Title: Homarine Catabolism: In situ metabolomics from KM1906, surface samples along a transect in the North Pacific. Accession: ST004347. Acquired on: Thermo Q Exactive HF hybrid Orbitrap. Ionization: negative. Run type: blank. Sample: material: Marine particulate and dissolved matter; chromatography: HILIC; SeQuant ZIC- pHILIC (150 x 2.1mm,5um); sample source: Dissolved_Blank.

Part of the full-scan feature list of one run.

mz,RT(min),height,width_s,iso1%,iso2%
177.078,10.69,1.5e5,10,-,-
227.044,10.69,1.4e5,55,-,-
144.056,10.69,1.4e5,7,-,-
162.066,10.69,1.4e5,20,-,-
379.975,10.69,1.4e5,15,-,-
137.035,10.69,1.4e5,7,-,-
111.055,10.69,1.4e5,6,-,-
93.008,10.69,1.3e5,7,-,-
187.061,10.69,1.3e5,18,-,-
94.931,10.69,1.3e5,6,-,-
147.067,10.69,1.3e5,27,-,-
149.046,10.69,1.2e5,7,-,-
96.056,10.69,9.5e4,10,-,-
134.071,10.69,9.4e4,10,-,-
93.018,10.69,9.3e4,21,-,-
99.019,10.69,8.9e4,19,-,-
146.071,10.69,8.5e4,10,-,-
82.029,10.70,2.7e5,6,-,-
95.024,10.70,2.0e5,5,-,-
108.019,10.70,1.2e5,5,-,-
125.035,10.70,1.1e5,8,-,-
111.019,10.70,1.1e5,11,-,-
121.040,10.70,9.6e4,5,-,-
84.019,10.70,8.9e4,8,-,-
114.019,10.70,8.4e4,24,-,-
96.969,10.70,8.1e4,7,-,-
63.961,10.70,5.7e4,17,-,-
123.919,10.73,5.1e4,30,-,-
184.967,10.75,5.4e4,7,-,-
143.034,10.78,7.7e4,15,-,-
96.008,10.80,6.8e4,10,-,-
212.241,10.81,1.1e5,6,-,-
94.931,10.81,1.0e5,8,-,-
61.969,10.81,8.0e4,7,-,-
229.018,10.83,1.1e5,15,-,-
146.097,10.84,6.9e4,5,-,-
146.024,10.84,5.7e4,12,-,-
117.018,10.86,7.9e4,25,-,-
128.034,10.86,6.0e4,7,-,-
211.278,10.87,1.3e5,28,-,-
117.928,10.87,5.6e4,5,-,-
215.082,10.89,8.0e4,12,-,-
135.035,10.89,7.9e4,35,-,-
78.966,10.90,1.6e5,192,-,-
176.929,10.90,1.5e5,57,-,-
195.905,10.90,6.1e4,19,-,-
254.907,10.94,1.5e5,48,-,-
198.078,10.94,9.7e4,13,-,-
143.070,10.94,8.1e4,5,-,-
294.904,10.94,7.8e4,12,-,-
199.007,10.94,7.5e4,9,-,-
111.055,10.95,1.6e5,8,-,-
107.024,10.95,1.6e5,9,-,-
212.132,10.95,1.5e5,122,-,-
124.051,10.95,1.3e5,9,-,-
222.915,10.95,1.2e5,28,-,-
125.035,10.95,1.0e5,10,-,-
371.869,10.95,9.1e4,11,-,-
394.859,10.95,8.7e4,33,-,-
111.019,10.95,8.6e4,12,-,-
99.019,10.95,8.3e4,8,-,-
90.009,10.95,8.2e4,11,-,-
94.029,10.95,6.0e4,6,-,-
87.019,10.95,4.6e4,9,-,-
227.040,10.97,1.2e5,22,-,-
94.962,10.97,4.9e4,6,-,-
110.035,10.98,1.4e5,12,-,-
178.962,10.98,8.1e4,35,-,-
157.011,10.98,8.0e4,11,-,-
61.036,10.98,8.0e4,5,-,-
283.630,10.98,8.0e4,81,-,-
406.868,10.98,7.9e4,13,-,-
354.866,11.00,1.6e5,49,-,-
256.236,11.00,8.1e4,14,-,-
177.077,11.00,8.0e4,9,-,-
414.876,11.00,7.1e4,7,-,-
216.921,11.02,2.2e5,37,-,-
82.029,11.02,1.9e5,9,-,-
65.997,11.02,1.8e5,5,-,-
293.891,11.02,1.7e5,51,-,-
86.024,11.02,1.7e5,10,-,-
122.035,11.02,1.2e5,5,-,-
200.944,11.02,8.0e4,28,-,-
184.967,11.03,7.0e4,16,-,-
332.884,11.05,2.3e5,36,-,-
136.936,11.05,1.0e5,58,-,-
274.881,11.05,6.0e4,10,-,-
124.010,11.05,4.2e4,9,-,-
112.998,11.06,6.4e4,7,-,-
123.987,11.06,6.0e4,16,-,-
210.914,11.06,4.8e4,7,-,-
122.032,11.08,1.5e5,15,-,-
72.008,11.08,5.6e4,7,-,-
391.909,11.08,5.2e4,7,-,-
94.963,11.08,4.9e4,6,-,-
300.904,11.09,2.7e5,34,-,-
135.035,11.09,6.8e4,36,-,-
312.899,11.11,2.0e5,55,-,-
212.241,11.11,1.8e5,9,-,-
94.931,11.11,1.3e5,9,-,-
95.028,11.11,8.6e4,38,-,-
311.902,11.12,3.0e5,101,-,-
96.984,11.14,2.7e5,221,-,-
95.975,11.14,2.2e5,38,-,-
150.937,11.14,8.0e4,21,-,-
61.001,11.16,3.1e5,7,-,-
174.961,11.16,2.4e5,63,-,-
137.035,11.16,8.3e4,28,-,-
157.011,11.16,7.8e4,12,-,-
96.969,11.16,7.2e4,12,-,-
436.858,11.16,6.3e4,12,-,-
195.939,11.17,1.6e5,50,-,-
334.881,11.17,7.3e4,10,-,-
222.926,11.17,6.9e4,14,-,-
316.881,11.19,7.1e4,10,-,-
294.904,11.19,6.9e4,12,-,-
314.874,11.21,7.7e4,35,-,-
130.040,11.22,2.5e5,9,-,-
131.035,11.22,2.3e5,11,-,-
171.067,11.22,2.1e5,5,-,-
121.051,11.22,1.8e5,10,-,-
157.051,11.22,1.7e5,13,-,-
133.051,11.22,1.7e5,5,-,-
186.078,11.22,1.3e5,10,-,-
147.067,11.22,1.0e5,11,-,-
110.035,11.22,9.7e4,8,-,-
144.056,11.22,6.0e4,9,-,-
112.998,11.22,4.9e4,6,-,-
227.041,11.24,1.3e5,29,-,-
262.908,11.24,7.1e4,21,-,-
165.040,11.24,5.7e4,14,-,-
125.035,11.25,8.7e4,7,-,-
124.051,11.25,7.9e4,10,-,-
156.951,11.25,7.4e4,13,-,-
157.988,11.25,6.7e4,7,-,-
143.070,11.27,7.0e4,20,-,-
99.044,11.27,6.1e4,21,-,-
92.024,11.28,2.0e5,10,-,-
82.029,11.28,1.7e5,13,-,-
150.066,11.28,1.1e5,10,-,-
111.055,11.28,1.1e5,8,-,-
97.040,11.28,6.8e4,8,-,-
63.961,11.28,5.3e4,15,-,-
122.035,11.30,1.2e5,12,-,-
199.170,11.30,9.7e4,41,-,-
257.013,11.30,8.0e4,16,-,-
93.008,11.30,5.9e4,7,-,-
107.049,11.30,5.3e4,12,-,-
95.983,11.33,7.4e4,13,-,-
65.997,11.33,7.0e4,9,-,-
113.060,11.33,4.8e4,6,-,-
334.881,11.35,5.5e4,5,-,-
432.990,11.36,8.8e4,23,-,-
184.967,11.36,7.0e4,15,-,-
173.045,11.38,1.7e5,24,-,-
61.036,11.38,8.8e4,16,-,-
350.044,11.39,1.1e5,11,-,-
175.954,11.41,7.2e4,11,-,-
341.109,11.41,6.8e4,15,-,-
525.006,11.42,1.3e5,8,-,-
87.008,11.42,9.3e4,30,-,-
371.869,11.42,6.1e4,7,-,-
123.984,11.42,4.4e4,7,-,-
145.051,11.46,3.1e5,6,-,-
148.051,11.46,2.4e5,5,-,-
150.066,11.46,1.7e5,4,-,-
133.051,11.46,1.4e5,5,-,-
131.035,11.46,1.1e5,5,-,-
212.240,11.46,1.0e5,13,-,-
93.008,11.46,5.3e4,5,-,-
429.018,11.47,2.0e5,13,-,-
395.005,11.47,1.5e5,13,-,-
139.031,11.49,8.4e4,13,-,-
222.926,11.49,4.8e4,4,-,-
71.013,11.52,9.5e4,290,-,-
74.992,11.52,6.7e4,17,-,-
93.017,11.52,5.3e4,7,-,-
178.962,11.53,8.2e4,19,-,-
88.003,11.55,7.3e4,14,-,-
204.913,11.55,6.7e4,6,-,-
92.024,11.56,2.2e5,7,-,-
82.029,11.56,1.5e5,9,-,-
118.040,11.56,1.3e5,14,-,-
93.019,11.56,1.2e5,9,-,-
95.024,11.56,1.2e5,17,-,-
227.043,11.56,1.2e5,15,-,-
159.067,11.56,9.9e4,6,-,-
138.066,11.56,7.9e4,20,-,-
293.176,11.56,5.7e4,7,-,-
145.051,11.58,3.2e5,6,-,-
77.968,11.58,1.7e5,86,-,-
130.040,11.58,1.5e5,7,-,-
175.062,11.58,1.4e5,5,-,-
131.035,11.58,1.3e5,5,-,-
189.077,11.58,1.2e5,6,-,-
115.003,11.58,9.8e4,29,-,-
294.904,11.58,8.1e4,11,-,-
199.061,11.58,6.4e4,10,-,-
173.961,11.58,6.2e4,7,-,-
206.163,11.58,5.6e4,11,-,-
95.028,11.59,7.4e4,16,-,-
313.931,11.61,2.2e5,112,-,-
121.051,11.61,1.6e5,21,-,-
161.045,11.61,1.1e5,34,-,-
146.072,11.61,8.0e4,10,-,-
370.869,11.63,2.6e5,35,-,-
111.055,11.63,9.3e4,10,-,-
99.019,11.63,5.6e4,7,-,-
228.915,11.66,9.8e4,12,-,-
256.915,11.67,1.5e5,44,-,-
436.858,11.67,9.9e4,22,-,-
394.859,11.67,9.0e4,15,-,-
215.083,11.67,7.4e4,8,-,-
61.115,11.69,2.2e5,34,-,-
157.011,11.69,1.1e5,81,-,-
157.988,11.69,9.2e4,31,-,-
256.236,11.69,8.0e4,56,-,-
61.001,11.70,3.2e5,8,-,-
212.235,11.70,2.3e5,17,-,-
171.067,11.70,2.1e5,13,-,-
212.241,11.70,1.6e5,15,-,-
212.017,11.70,1.5e5,125,-,-
94.931,11.70,1.2e5,23,-,-
95.028,11.70,8.4e4,16,-,-
137.035,11.70,8.1e4,45,-,-
61.969,11.70,7.1e4,14,-,-
135.035,11.70,6.2e4,14,-,-
227.039,11.72,1.3e5,35,-,-
286.912,11.72,6.8e4,12,-,-
94.997,11.72,4.7e4,7,-,-
322.886,11.73,1.5e5,60,-,-
112.998,11.73,6.9e4,7,-,-
72.008,11.73,6.3e4,15,-,-
100.039,11.73,4.5e4,8,-,-
74.024,11.75,8.5e4,21,-,-
200.944,11.75,8.2e4,63,-,-
93.008,11.75,7.6e4,15,-,-
234.921,11.77,3.0e5,136,-,-
150.937,11.77,8.6e4,44,-,-
283.630,11.78,7.4e4,12,-,-
145.051,11.80,2.4e5,15,-,-
120.056,11.80,2.1e5,10,-,-
147.067,11.80,1.3e5,18,-,-
122.035,11.80,1.3e5,23,-,-
334.893,11.80,5.1e4,12,-,-
65.997,11.81,1.1e5,10,-,-
125.034,11.81,7.3e4,8,-,-
101.023,11.83,1.1e5,46,-,-
123.982,11.83,5.3e4,9,-,-
181.014,11.86,7.9e4,17,-,-
88.003,11.86,7.5e4,8,-,-
193.014,11.86,6.7e4,14,-,-
341.109,11.86,6.6e4,18,-,-
334.880,11.86,6.4e4,18,-,-
294.888,11.88,1.3e5,42,-,-
111.055,11.88,1.1e5,7,-,-
99.019,11.88,6.9e4,10,-,-
149.046,11.88,6.6e4,5,-,-
123.938,11.88,4.8e4,12,-,-
156.954,11.91,3.1e5,142,-,-
178.962,11.91,9.0e4,23,-,-
107.049,11.91,6.5e4,26,-,-
113.060,11.91,6.4e4,23,-,-
130.040,11.92,1.5e5,18,-,-
61.001,11.94,3.3e5,7,-,-
212.130,11.98,1.2e5,14,-,-
196.936,12.00,1.1e5,55,-,-
208.025,12.00,7.5e4,6,-,-
74.992,12.00,5.5e4,7,-,-
175.954,12.00,5.3e4,23,-,-
113.023,12.02,5.5e4,17,-,-
394.859,12.03,8.3e4,28,-,-
145.051,12.05,3.3e5,12,-,-
68.013,12.05,2.6e5,6,-,-
148.051,12.05,2.3e5,5,-,-
95.024,12.05,1.5e5,7,-,-
133.051,12.05,1.4e5,23,-,-
175.062,12.05,1.1e5,4,-,-
131.035,12.05,1.0e5,11,-,-
99.019,12.05,1.0e5,7,-,-
108.019,12.05,1.0e5,10,-,-
162.067,12.05,9.7e4,7,-,-
143.070,12.05,8.0e4,17,-,-
177.078,12.05,7.7e4,10,-,-
96.008,12.05,7.1e4,28,-,-
414.876,12.05,6.8e4,14,-,-
111.055,12.06,1.2e5,7,-,-
261.150,12.06,6.6e4,8,-,-
123.936,12.06,4.8e4,8,-,-
166.014,12.08,3.5e5,15,-,-
122.024,12.08,1.4e5,16,-,-
132.029,12.08,1.0e5,20,-,-
135.035,12.08,6.5e4,25,-,-
222.926,12.11,6.6e4,33,-,-
294.904,12.13,1.2e5,30,-,-
204.913,12.13,7.9e4,38,-,-
123.914,12.13,4.5e4,10,-,-
250.906,12.13,3.9e4,8,-,-
262.908,12.14,1.2e5,50,-,-
228.915,12.14,7.9e4,10,-,-
87.008,12.14,6.8e4,25,-,-
140.977,12.16,4.6e4,6,-,-
61.115,12.19,1.9e5,16,-,-
283.630,12.19,7.6e4,134,-,-
334.880,12.19,6.2e4,15,-,-
115.003,12.20,8.9e4,23,-,-
74.992,12.20,6.0e4,13,-,-
316.880,12.20,5.4e4,13,-,-
188.939,12.22,3.0e5,57,-,-
163.043,12.22,7.7e4,9,-,-
436.857,12.23,7.4e4,10,-,-
157.988,12.23,4.9e4,6,-,-
198.954,12.25,6.1e4,7,-,-
91.058,12.25,6.0e4,7,-,-
276.932,12.25,5.8e4,20,-,-
228.915,12.27,6.8e4,7,-,-
82.040,12.28,1.9e5,6,-,-
122.035,12.28,1.9e5,7,-,-
123.055,12.28,1.7e5,5,-,-
159.067,12.28,1.5e5,7,-,-
186.078,12.28,1.4e5,6,-,-
131.035,12.28,1.4e5,5,-,-
138.066,12.28,1.4e5,6,-,-
147.067,12.28,1.3e5,23,-,-
149.046,12.28,1.2e5,7,-,-
97.040,12.28,1.1e5,9,-,-
114.019,12.28,1.1e5,12,-,-
125.035,12.28,8.8e4,5,-,-
93.008,12.28,8.5e4,12,-,-
143.070,12.28,7.0e4,16,-,-
99.044,12.28,4.7e4,7,-,-
145.051,12.30,3.3e5,6,-,-
68.013,12.30,3.1e5,4,-,-
92.024,12.30,2.7e5,4,-,-
136.051,12.30,2.6e5,5,-,-
148.051,12.30,2.2e5,5,-,-
163.062,12.30,2.1e5,4,-,-
82.029,12.30,2.0e5,6,-,-
134.035,12.30,2.0e5,6,-,-
111.055,12.30,1.8e5,6,-,-
81.045,12.30,1.7e5,6,-,-
65.997,12.30,1.6e5,3,-,-
130.040,12.30,1.6e5,19,-,-
107.024,12.30,1.6e5,8,-,-
110.035,12.30,1.4e5,19,-,-
99.019,12.30,1.2e5,5,-,-
74.024,12.30,9.4e4,26,-,-
334.896,12.30,5.5e4,10,-,-
100.039,12.31,7.4e4,10,-,-
406.869,12.31,6.8e4,19,-,-
398.873,12.31,5.7e4,17,-,-
123.981,12.31,5.6e4,7,-,-
184.967,12.33,9.5e4,44,-,-
140.022,12.34,6.9e4,11,-,-
113.060,12.34,6.7e4,7,-,-
165.019,12.36,3.0e5,21,-,-
88.003,12.36,9.2e4,30,-,-
206.163,12.36,7.6e4,7,-,-
211.912,12.38,2.2e5,8,-,-
146.097,12.38,6.5e4,39,-,-
187.045,12.39,1.1e5,21,-,-
481.096,12.41,2.2e5,19,-,-
355.154,12.41,1.3e5,13,-,-
80.973,12.41,5.2e4,13,-,-
123.978,12.41,5.0e4,6,-,-
491.093,12.42,9.1e4,10,-,-
397.113,12.44,1.8e5,15,-,-
102.026,12.44,1.3e5,9,-,-
374.128,12.44,1.0e5,20,-,-
147.067,12.44,9.8e4,7,-,-
189.078,12.44,8.2e4,10,-,-
120.037,12.45,1.1e5,11,-,-
175.062,12.45,9.4e4,5,-,-
146.024,12.45,6.4e4,12,-,-
549.097,12.45,6.2e4,8,-,-
144.056,12.45,5.5e4,6,-,-
145.051,12.47,2.7e5,7,-,-
473.083,12.47,1.4e5,18,-,-
459.114,12.47,1.4e5,21,-,-
117.091,12.47,8.2e4,148,-,-
77.053,12.48,3.3e5,13,-,-
147.029,12.48,1.6e5,16,-,-
124.051,12.48,1.0e5,11,-,-
186.078,12.48,9.1e4,8,-,-
111.019,12.48,8.1e4,16,-,-
525.172,12.50,1.1e5,10,-,-
571.077,12.50,7.7e4,15,-,-
415.142,12.50,6.1e4,9,-,-
503.078,12.50,4.4e4,7,-,-
416.145,12.52,3.3e5,16,-,-
173.011,12.52,9.8e4,10,-,-
707.306,12.52,8.5e4,8,-,-
389.126,12.52,6.9e4,8,-,-
61.036,12.53,1.0e5,39,-,-
415.125,12.55,7.9e4,14,-,-
232.990,12.58,1.7e5,7,-,-
298.962,12.58,7.9e4,10,-,-
182.009,12.59,1.8e5,13,-,-
94.029,12.59,1.1e5,19,-,-
89.023,12.59,9.4e4,51,-,-
